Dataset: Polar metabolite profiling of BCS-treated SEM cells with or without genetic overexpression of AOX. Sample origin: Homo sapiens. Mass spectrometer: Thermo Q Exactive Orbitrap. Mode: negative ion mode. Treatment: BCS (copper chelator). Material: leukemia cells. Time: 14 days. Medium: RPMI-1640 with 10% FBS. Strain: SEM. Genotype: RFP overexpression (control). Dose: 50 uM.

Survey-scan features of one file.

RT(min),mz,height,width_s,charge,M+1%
2.95,223.985,1.9e6,60,-,-
3.00,121.029,1.7e6,17,-,-
3.02,366.970,2.8e6,23,-,-
3.15,94.981,2.1e6,6,-,-
3.17,378.988,2.5e6,22,1,17
3.20,396.998,3.3e6,36,1,15
3.22,381.970,1.0e7,27,-,-
3.22,94.980,2.1e6,4,-,-
3.25,290.979,1.6e6,19,1,14
3.27,170.009,4.0e6,15,1,7
3.27,167.994,2.7e6,15,1,6
3.27,126.968,2.6e6,9,-,-
3.29,410.960,3.5e7,16,-,-
3.29,382.973,1.6e6,25,-,-
3.30,319.969,9.0e6,15,1,14
3.30,412.955,2.7e6,18,1,17
3.30,129.019,2.6e6,18,-,-
3.32,411.963,5.6e6,16,-,-
3.32,124.991,1.9e6,13,-,-
3.40,122.991,4.9e6,10,-,-
3.42,124.994,2.2e6,10,-,-
3.52,365.975,1.7e7,31,1,14
3.52,126.968,7.8e6,12,-,-
3.52,129.019,3.7e6,4,-,-
3.52,94.980,2.5e6,32,-,-
3.54,458.909,2.1e7,36,1,18
3.54,428.933,2.1e7,47,-,-
3.54,274.984,3.5e6,32,-,-
3.55,124.994,3.2e6,6,-,-
3.57,426.937,1.7e8,49,1,18
3.57,338.958,4.7e6,40,1,14
3.59,150.986,1.5e6,32,-,-
3.62,110.991,6.9e6,18,-,-
3.62,429.935,3.7e6,43,-,-
3.64,292.964,9.0e6,58,-,-
3.64,129.019,7.6e6,13,1,6
3.64,291.957,1.8e6,46,-,-
3.67,142.963,3.2e6,50,-,-
3.69,228.951,1.0e7,4,-,-
3.69,185.964,4.7e6,56,-,-
3.71,382.947,2.2e6,47,1,21
3.72,122.991,1.5e7,16,-,-
3.77,184.961,6.9e7,65,-,-
3.77,186.957,6.5e6,57,-,-
3.77,156.959,2.1e6,59,-,-
3.79,126.968,1.0e7,51,-,-
3.83,394.923,2.7e6,7,-,-
3.84,289.953,2.2e6,51,-,-
3.84,170.958,1.6e6,59,-,-
3.86,154.963,2.3e7,66,-,-
3.91,94.996,1.9e6,12,-,-
3.94,106.996,1.5e6,7,-,-
3.99,123.009,2.2e6,54,-,-
4.01,135.986,3.7e6,31,-,-
4.04,153.988,1.4e6,13,-,-
4.06,257.992,6.3e6,6,-,-
4.08,110.991,2.4e7,23,-,-
4.11,394.758,3.1e6,12,-,-
4.11,823.916,1.9e6,19,1,84
4.11,155.966,1.6e6,56,-,-
4.13,197.977,1.6e6,7,-,-
4.16,822.913,4.1e6,57,-,-
4.16,87.996,2.0e6,6,-,-
4.16,189.992,1.4e6,6,-,-
4.18,258.977,3.6e6,7,-,-
4.18,174.002,1.6e6,32,-,-
4.23,106.996,2.5e6,16,-,-
4.23,153.988,1.8e6,7,-,-
4.25,257.995,1.0e7,31,-,-
4.25,94.996,3.2e6,25,-,-
4.25,205.974,1.6e6,10,-,-
4.28,140.982,9.9e6,28,-,-
4.28,124.994,7.2e6,125,-,-
4.30,110.991,2.6e7,18,1,8
4.30,153.992,1.2e7,70,-,-
4.30,257.873,4.5e6,15,-,-
4.30,138.968,1.6e6,32,-,-
4.32,258.091,4.4e6,12,-,-
4.33,107.991,6.7e6,100,-,-
4.33,155.992,5.6e6,26,-,-
4.33,262.984,2.2e6,6,-,-
4.33,139.023,1.5e6,20,-,-
4.35,395.007,5.2e6,15,-,-
4.35,258.097,2.0e6,13,-,-
4.35,382.966,4.7e6,8,-,-
4.37,394.882,1.7e6,13,-,-
4.38,123.994,3.3e6,104,-,-
4.38,153.988,1.9e6,7,-,-
4.38,183.971,1.8e6,7,-,-
4.38,112.987,1.6e6,57,-,-
4.38,197.481,1.6e6,9,-,-
4.40,258.977,3.4e6,6,-,-
4.40,259.970,2.5e6,19,-,-
4.40,206.990,1.8e6,57,-,-
4.43,152.989,1.7e8,116,-,-
4.43,306.967,2.5e6,12,-,-
4.43,198.002,2.5e6,25,-,-
4.43,202.987,1.7e6,15,-,-
4.43,258.099,1.7e6,4,-,-
4.43,189.992,1.5e6,15,-,-
4.43,200.013,1.4e6,9,-,-
4.45,135.986,4.5e6,92,-,-
4.45,234.969,2.0e6,15,-,-
4.45,184.023,1.9e6,23,-,-
4.47,257.995,1.2e7,16,-,-
4.47,274.980,5.8e6,88,-,-
4.47,123.999,4.0e6,44,-,-
4.47,87.996,2.8e6,16,-,-
4.47,138.991,2.0e6,18,-,-
4.49,258.010,5.4e6,32,-,-
4.50,197.977,2.5e6,15,-,-
4.50,154.996,1.7e6,10,-,-
4.52,395.166,3.0e6,7,-,-
4.52,229.959,5.5e6,59,-,-
4.52,258.088,4.4e6,9,-,-
4.54,258.018,2.1e6,44,-,-
4.55,201.021,1.9e6,56,-,-
4.55,235.977,1.8e6,6,-,-
4.57,258.010,5.8e6,10,-,-
4.57,122.991,3.7e7,57,-,-
4.57,154.985,8.7e6,51,-,-
4.57,258.977,4.5e6,7,-,-
4.57,394.759,3.6e6,6,-,-
4.57,111.994,2.3e6,22,-,-
4.57,134.007,2.2e6,56,-,-
4.57,139.023,1.8e6,10,-,-
4.57,188.984,1.5e6,15,-,-
4.60,189.979,1.8e6,7,-,-
4.62,172.023,6.4e6,101,-,-
4.62,212.017,2.1e6,18,-,-
4.62,795.939,1.7e6,7,-,-
4.64,154.985,9.0e6,63,-,-
4.64,174.984,8.2e6,78,-,-
4.64,232.986,2.4e6,34,-,-
4.64,205.974,1.7e6,31,-,-
4.66,395.020,8.3e6,4,-,-
4.67,257.963,5.6e6,9,-,-
4.67,201.992,3.1e6,72,-,-
4.67,153.988,2.0e6,32,-,-
4.67,189.992,1.8e6,34,-,-
4.67,258.099,1.5e6,7,-,-
4.69,106.996,2.9e6,16,-,-
4.69,175.486,1.7e6,12,-,-
4.69,812.922,1.7e6,6,-,-
4.69,202.987,1.7e6,10,-,-
4.69,88.106,1.5e6,18,-,-
4.71,257.953,7.0e6,53,-,-
4.72,185.965,1.4e6,18,-,-
4.74,395.167,2.9e6,8,-,-
4.74,257.865,2.2e6,4,-,-
4.74,258.088,4.6e6,6,-,-
4.74,87.996,3.8e6,7,-,-
4.74,94.996,3.7e6,31,-,-
4.74,138.968,1.6e6,7,-,-
4.77,110.991,2.8e7,29,-,-
4.77,352.970,9.0e6,88,-,-
4.77,124.987,2.1e6,54,-,-
4.79,395.008,5.8e6,6,-,-
4.79,395.051,2.2e6,6,-,-
4.79,257.970,1.1e7,6,-,-
4.79,258.977,4.3e6,18,-,-
4.79,259.970,2.7e6,22,-,-
4.81,394.896,3.2e6,15,-,-
4.81,394.770,1.9e6,7,-,-
4.82,245.981,7.8e6,94,-,-
4.82,215.995,4.2e6,98,-,-
4.82,214.987,2.3e6,78,-,-
4.82,352.981,1.7e6,29,-,-
4.84,394.743,2.4e6,5,-,-
4.84,139.989,2.0e7,103,-,-
4.84,257.992,1.1e7,9,-,-
4.84,304.977,5.1e6,91,-,-
4.84,154.996,1.7e6,26,-,-
4.86,394.881,2.1e6,8,-,-
4.86,257.937,1.4e6,10,-,-
4.86,261.980,1.9e7,98,-,-
4.86,184.023,1.8e6,15,-,-
4.86,335.016,1.5e6,26,-,-
4.88,258.010,6.8e6,51,-,-
4.89,138.986,2.7e8,82,-,-
4.89,197.987,1.4e8,102,-,-
4.89,168.984,9.0e6,108,-,-
4.89,201.002,2.8e6,91,-,-
4.89,88.107,1.9e6,21,-,-
4.91,273.976,3.9e7,100,-,-
4.91,258.004,4.4e6,59,-,-
4.91,169.992,1.3e8,105,-,-
4.91,196.979,1.8e7,100,-,-
4.91,351.979,1.2e7,100,-,-
4.91,213.992,1.0e7,98,-,-
4.91,394.763,3.3e6,9,-,-
4.93,394.912,1.1e7,54,-,-
4.93,395.020,8.9e6,8,-,-
4.93,394.743,2.1e6,3,-,-
4.93,262.983,2.0e6,16,-,-
4.93,307.015,1.4e6,12,-,-
4.94,260.987,2.0e7,102,-,-
4.94,87.885,1.4e7,44,-,-
4.94,258.000,5.9e6,6,-,-
4.94,398.958,5.3e6,73,-,-
4.94,395.000,5.2e6,59,-,-
4.94,87.883,4.3e6,47,-,-
4.94,175.010,3.6e6,34,-,-
4.94,106.996,3.0e6,7,-,-
4.96,350.975,7.9e7,102,-,-
4.96,307.022,1.8e6,38,-,-
4.96,258.085,1.6e6,7,-,-
4.96,229.986,1.9e8,103,-,-
4.96,87.996,3.8e6,4,-,-
4.96,173.006,1.7e6,7,-,-
4.96,207.982,1.5e6,19,-,-
4.99,257.981,2.0e9,103,1,14
4.99,200.018,1.7e7,101,-,-
4.99,228.978,3.2e6,73,-,-
4.99,212.018,1.5e6,6,-,-
5.01,394.881,2.1e6,9,-,-
5.01,205.986,1.2e7,101,-,-
5.01,256.973,3.5e6,42,-,-
5.01,232.993,3.4e6,20,-,-
5.01,306.967,2.8e6,10,-,-
5.03,394.924,9.4e6,12,-,-
5.04,171.015,3.5e6,98,-,-
5.04,258.096,3.4e6,6,-,-
5.04,212.984,2.7e6,28,-,-
5.04,153.988,1.8e6,6,-,-
5.06,177.979,2.8e6,81,-,-
5.06,259.970,2.4e6,9,-,-
5.06,235.977,1.7e6,16,-,-
5.08,231.982,1.7e7,98,-,-
5.08,277.975,4.9e6,97,-,-
5.08,87.996,4.7e6,7,-,-
5.11,87.885,1.7e7,4,-,-
5.11,225.997,2.6e6,14,-,-
5.11,106.996,2.4e6,9,-,-
5.13,394.896,3.9e6,6,-,-
5.13,110.991,2.7e7,7,1,8
5.13,153.992,1.2e7,22,1,13
5.13,151.981,6.9e6,110,-,-
5.13,257.864,1.9e6,10,-,-
5.13,88.106,1.8e6,15,-,-
5.13,205.974,1.8e6,18,-,-
5.15,398.967,4.8e6,70,-,-
5.15,257.945,2.7e6,96,-,-
5.16,227.005,1.3e7,95,1,8
5.16,257.992,1.2e7,16,-,-
5.16,203.995,5.8e6,92,-,-
5.16,138.991,3.2e6,19,-,-
5.16,791.017,2.6e6,6,-,-
5.16,214.995,1.5e6,9,-,-
5.18,257.996,1.4e7,40,-,-
5.18,216.979,5.6e6,104,-,-
5.18,112.987,1.8e6,18,-,-
5.18,200.983,1.6e6,6,-,-
5.21,138.020,2.7e7,101,-,-
5.21,233.981,1.5e7,98,1,14
5.21,199.010,1.4e7,100,1,14
5.21,394.930,7.0e6,85,-,-
5.21,171.988,6.8e6,98,-,-
5.21,204.979,5.4e6,97,-,-
5.21,275.972,4.8e6,37,-,-
5.21,226.008,3.5e6,72,-,-
5.21,129.019,1.7e6,12,-,-
5.21,184.023,1.6e6,7,-,-
5.23,110.991,2.6e7,7,-,-
5.23,87.996,5.1e6,6,-,-
5.23,185.969,4.7e6,97,-,-
5.25,395.179,3.8e6,6,-,-
5.26,257.863,1.8e6,5,-,-
5.28,201.021,2.7e6,44,-,-
5.28,212.984,1.9e6,26,-,-
5.30,212.018,1.8e6,20,-,-
5.30,154.995,1.7e6,6,-,-
5.32,261.204,2.2e6,104,-,-
5.32,307.022,1.9e6,28,-,-
5.33,106.996,3.3e6,6,-,-
5.33,134.007,2.2e6,20,-,-
5.35,275.979,4.4e7,101,-,-
5.35,122.991,3.7e7,25,-,-
5.35,231.990,2.0e7,98,-,-
5.35,257.967,1.3e7,101,-,-
5.35,155.992,8.4e6,73,-,-
5.35,230.981,5.4e6,7,-,-
5.35,189.992,2.0e6,15,-,-
5.35,235.977,1.6e6,5,-,-
5.35,168.045,1.6e6,19,-,-
5.37,258.018,2.3e6,42,-,-
5.38,260.980,2.5e7,92,-,-
5.38,155.000,1.3e7,91,-,-
5.38,257.970,1.1e7,6,-,-
5.38,87.996,6.9e6,9,-,-
5.38,98.743,5.1e6,98,-,-
5.38,309.984,5.1e6,57,-,-
5.38,123.999,4.3e6,56,-,-
5.38,305.970,3.5e6,33,-,-
5.38,795.940,3.3e6,19,-,-
5.38,174.002,2.9e6,26,-,-
5.38,139.985,2.5e6,86,-,-
5.38,88.107,2.5e6,16,-,-
5.40,395.007,4.7e6,4,-,-
5.40,306.985,3.8e8,98,1,14
5.40,276.988,1.7e7,74,-,-
5.40,301.011,3.3e6,31,-,-
5.40,139.023,2.0e6,22,-,-
5.40,151.994,1.4e6,18,-,-
5.42,394.944,2.5e7,79,-,-
5.43,790.942,4.3e8,64,1,35
5.43,87.885,2.2e7,18,-,-
5.43,394.992,1.5e7,101,-,-
5.43,87.883,6.0e6,25,-,-
5.43,94.996,3.1e6,16,-,-
5.45,394.924,1.1e7,8,1,18
5.45,395.914,2.3e6,89,-,-
5.45,306.949,2.1e6,91,-,-
5.45,394.741,2.1e6,9,-,-
5.45,303.974,3.4e7,101,-,-
5.45,232.974,1.7e7,101,1,8
5.45,198.990,1.1e7,100,-,-
5.45,153.992,1.1e7,20,-,-
5.45,244.974,6.5e6,72,-,-
5.45,395.169,5.2e6,19,-,-
5.45,88.107,2.2e6,15,-,-
5.45,123.986,2.1e6,41,-,-
5.45,184.023,1.8e6,10,-,-
5.45,206.990,1.6e6,9,-,-
5.47,260.992,2.9e7,97,1,14
5.47,794.939,1.1e7,51,-,-
5.47,230.981,5.7e6,6,-,-
5.47,154.963,3.7e6,23,-,-
5.47,212.017,1.8e6,12,-,-
5.50,394.965,2.5e9,98,1,17
5.50,170.995,8.9e6,104,-,-
5.50,162.002,3.9e6,85,-,-
5.50,259.970,2.9e6,23,-,-
5.50,106.996,2.8e6,9,-,-
5.50,138.991,2.5e6,10,-,-
5.50,152.985,2.3e6,22,-,-
5.50,152.984,2.3e6,22,-,-
5.50,812.924,1.7e6,12,-,-
5.52,153.997,1.8e8,97,-,-
5.52,230.990,2.5e7,98,-,-
5.52,140.982,1.3e7,81,-,-
5.52,242.982,1.3e7,95,-,-
5.52,257.963,5.0e6,13,-,-
5.52,138.988,4.4e6,35,-,-
5.52,277.995,4.2e6,49,-,-
5.52,321.984,4.0e6,40,-,-
5.52,198.002,2.7e6,12,-,-
5.55,110.991,2.7e7,20,-,-
5.55,217.986,6.2e6,100,-,-
5.55,257.870,5.2e6,9,-,-
5.55,262.988,2.8e6,66,-,-
5.55,232.986,2.6e6,20,-,-
5.55,140.990,1.8e6,15,-,-
5.55,205.974,1.7e6,13,-,-
5.55,234.969,1.5e6,13,-,-
5.55,167.988,1.5e6,6,-,-
5.57,395.020,1.0e7,8,1,18
5.57,258.010,5.5e6,9,-,-
5.57,258.018,1.8e6,10,-,-
5.57,87.885,2.0e7,9,-,-
5.57,308.990,5.1e6,94,-,-
5.57,306.967,3.2e6,9,-,-
5.57,214.987,2.3e6,16,-,-
5.57,278.983,2.0e6,9,-,-
5.57,138.991,1.7e6,9,-,-
5.57,202.987,1.5e6,9,-,-
5.57,198.986,1.5e6,6,-,-
5.57,228.008,1.4e6,19,-,-
5.60,199.982,6.6e6,100,-,-
5.60,258.088,3.5e6,13,-,-
5.60,154.994,1.5e6,7,-,-
5.62,124.987,1.6e6,6,-,-
5.64,394.881,2.1e6,8,-,-
5.65,197.977,1.8e6,4,-,-
5.67,758.971,5.3e6,46,1,45
5.69,594.978,2.5e6,7,1,31
5.69,228.013,2.0e7,12,1,11
5.69,272.002,5.8e6,16,-,-
5.69,198.014,4.4e6,12,-,-
5.69,269.039,4.2e6,12,-,-
5.71,586.993,2.3e6,26,1,40
5.72,138.002,4.6e6,21,1,7
5.72,130.087,4.4e6,12,1,8
5.72,80.965,2.2e6,16,-,-
5.72,379.978,1.6e6,14,-,-
5.72,283.264,1.5e6,72,-,-
5.74,380.986,1.5e6,22,-,-
5.74,89.024,1.3e7,16,1,3
5.74,181.992,8.3e6,21,-,-
5.74,137.104,2.4e6,10,-,-
5.77,167.005,5.4e6,27,-,-
5.77,255.233,2.4e6,145,-,-
5.77,123.015,1.6e6,21,-,-
5.79,219.175,1.8e6,50,-,-
5.82,94.980,2.3e6,29,-,-
5.84,111.009,3.8e6,9,-,-
5.84,99.009,2.8e6,9,-,-
5.84,112.988,2.6e6,7,-,-
5.94,229.986,1.0e7,3,-,-
5.96,111.009,7.6e6,7,-,-
